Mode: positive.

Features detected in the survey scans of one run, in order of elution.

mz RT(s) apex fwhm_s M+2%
588.548 973 4.1e1 7 -
534.505 973 3.9e1 7 -
644.589 973 3.9e1 6 -
635.633 973 3.8e1 3 -
520.484 973 3.0e1 6 -
357.256 973 2.9e1 5 -
629.565 973 2.2e1 5 -
927.242 973 1.8e1 10 -
698.653 973 1.8e1 5 -
585.525 973 1.6e1 3 -
284.291 973 1.1e1 4 -
650.647 974 4.9e1 4 -
593.576 974 4.6e1 4 -
652.662 974 3.3e1 4 -
584.607 974 2.6e1 8 -
643.582 974 2.0e1 7 -
539.533 974 3.5e1 7 -
313.235 974 3.4e1 7 -
573.505 974 2.5e1 5 -
327.251 974 2.0e1 3 -
483.454 974 1.8e1 7 -
562.529 975 5.3e1 9 -
676.673 975 3.7e1 3 -
547.498 975 2.8e1 4 -
607.591 975 3.8e1 4 -
678.686 975 3.8e1 5 -
522.502 975 3.7e1 9 -
617.579 975 3.1e1 12 -
443.328 975 2.4e1 6 -
445.322 975 2.2e1 5 -
102.092 975 1.4e1 3 -
105.953 975 1.4e1 10 -
542.451 975 1.1e1 5 -
504.445 976 1.7e1 6 -
124.089 976 1.1e1 4 -
610.621 976 5.3e1 9 -
602.563 976 5.3e1 19 -
662.647 976 4.9e1 13 -
510.495 976 4.5e1 10 -
243.882 976 3.5e1 5 -
633.598 976 2.8e1 5 -
186.978 976 2.3e1 4 -
493.448 976 1.5e1 5 -
170.092 976 1.4e1 5 -
371.280 977 2.4e1 6 -
528.548 977 2.2e1 12 -
710.653 977 1.6e1 6 -
664.675 977 5.2e1 5 -
182.190 977 3.8e1 7 -
647.631 977 3.5e1 4 -
556.578 977 2.6e1 4 -
273.168 977 2.2e1 3 -
453.788 977 2.0e1 8 -
100.012 977 1.7e1 14 -
494.462 978 2.3e1 10 -
714.688 978 2.1e1 6 -
507.451 978 1.9e1 11 -
245.882 978 1.6e1 5 -
143.961 978 4.9e1 18 -
591.565 978 3.9e1 11 -
656.604 978 3.1e1 3 -
182.960 978 2.9e1 4 -
649.647 978 2.8e1 8 -
511.488 978 2.6e1 4 -
677.665 978 2.4e1 5 -
284.908 978 1.3e1 5 -
146.981 979 3.8e1 8 -
512.513 979 3.8e1 20 -
674.647 979 3.7e1 5 -
534.495 979 2.8e1 8 -
583.592 979 2.5e1 3 -
478.424 979 1.4e1 6 -
532.483 979 2.8e1 5 -
101.506 979 1.0e1 7 -
574.527 980 4.3e1 12 -
595.595 980 3.8e1 7 -
692.688 980 3.6e1 6 -
111.518 980 2.2e1 9 -
113.016 980 2.2e1 6 -
555.556 980 2.1e1 3 -
689.666 980 1.9e1 12 -
524.508 980 5.1e1 7 -
581.572 980 4.2e1 12 -
520.476 980 3.8e1 13 -
607.600 980 3.4e1 3 -
523.506 980 3.0e1 5 -
498.500 980 2.6e1 4 -
111.521 980 2.6e1 7 -
487.368 980 2.1e1 4 -
145.952 980 1.9e1 3 -
763.496 980 1.7e1 6 -
464.420 980 1.7e1 4 -
652.652 981 4.2e1 5 -
563.521 981 3.7e1 14 -
523.496 981 2.6e1 11 -
341.265 981 2.1e1 8 -
660.629 981 4.5e1 9 -
638.655 981 4.2e1 5 -
522.496 981 3.7e1 17 -
146.978 981 3.7e1 2 -
510.500 981 3.4e1 10 -
645.600 981 2.8e1 10 -
103.957 981 2.8e1 23 -
486.504 981 1.5e1 3 -
105.958 981 1.1e1 7 -
593.579 982 5.0e1 5 -
553.538 982 3.1e1 5 -
557.471 982 2.2e1 9 -
429.332 982 2.1e1 4 -
643.589 982 1.7e1 4 -
679.684 982 1.7e1 3 -
751.513 982 1.2e1 4 -
562.528 982 5.2e1 5 -
524.515 982 4.9e1 10 -
401.287 982 3.1e1 10 -
700.673 982 2.5e1 6 -
482.462 982 2.3e1 4 -
124.087 982 1.7e1 5 -
591.565 983 4.0e1 6 -
534.504 983 3.5e1 4 -
560.503 983 3.4e1 4 -
519.460 983 2.3e1 8 -
145.958 983 2.2e1 5 -
589.546 983 2.0e1 5 -
584.623 983 1.9e1 5 -
715.167 983 1.4e1 5 -
286.905 983 1.0e1 6 -
138.981 983 8.1e0 4 -
602.557 983 4.8e1 5 -
569.587 983 3.3e1 8 -
496.470 983 3.2e1 5 -
484.384 983 2.4e1 7 -
527.536 983 1.9e1 7 -
716.692 983 1.7e1 3 -
649.632 984 3.5e1 6 -
443.331 984 2.4e1 9 -
454.401 984 1.7e1 3 -
112.515 984 1.3e1 3 -
335.276 984 1.0e1 6 -
331.206 984 7.1e0 3 -
610.617 984 4.6e1 10 -
630.585 984 4.2e1 11 -
621.608 984 3.7e1 8 -
663.651 984 3.3e1 10 -
628.594 984 3.1e1 6 -
498.490 984 2.5e1 3 -
705.521 984 2.2e1 6 -
521.477 984 2.1e1 6 -
881.601 984 1.5e1 4 -
660.635 985 4.6e1 4 -
635.613 985 4.2e1 4 -
514.526 985 1.9e1 10 -
511.493 985 1.9e1 5 -
658.492 985 1.0e1 3 -
536.510 985 4.7e1 2 -
675.638 985 2.4e1 4 -
698.647 985 1.9e1 8 -
659.626 985 1.5e1 5 -
682.628 986 2.8e1 9 -
692.695 986 2.5e1 5 -
145.950 986 1.0e1 3 -
664.667 986 4.7e1 5 -
558.489 986 2.5e1 3 -
556.568 986 2.3e1 3 -
480.454 986 2.0e1 6 -
493.433 986 1.6e1 5 -
513.522 986 1.4e1 6 -
471.350 986 1.3e1 5 -
494.809 986 1.1e1 6 -
676.668 987 4.5e1 4 -
642.582 987 3.0e1 11 -
141.959 987 2.3e1 5 -
684.625 987 2.2e1 4 -
716.677 987 1.7e1 4 -
686.657 987 2.3e1 7 -
624.630 988 4.8e1 17 -
644.612 988 3.1e1 7 -
665.654 988 2.9e1 6 -
702.681 988 2.5e1 5 -
470.459 988 1.6e1 4 -
500.521 988 1.6e1 4 -
646.611 988 5.2e1 5 -
704.699 988 2.6e1 6 -
561.509 988 2.5e1 6 -
652.651 989 4.5e1 3 -
749.531 989 2.8e1 4 -
547.494 989 2.8e1 5 -
680.699 989 2.2e1 5 -
657.610 989 2.0e1 5 -
673.639 989 2.0e1 3 -
484.493 989 1.6e1 4 -
528.561 989 1.4e1 3 -
677.683 989 1.4e1 3 -
600.533 989 4.3e1 4 -
536.522 989 4.2e1 7 -
607.589 989 4.0e1 11 -
357.264 989 3.6e1 10 -
688.662 989 3.2e1 6 -
573.497 989 2.6e1 4 -
675.654 989 2.4e1 6 -
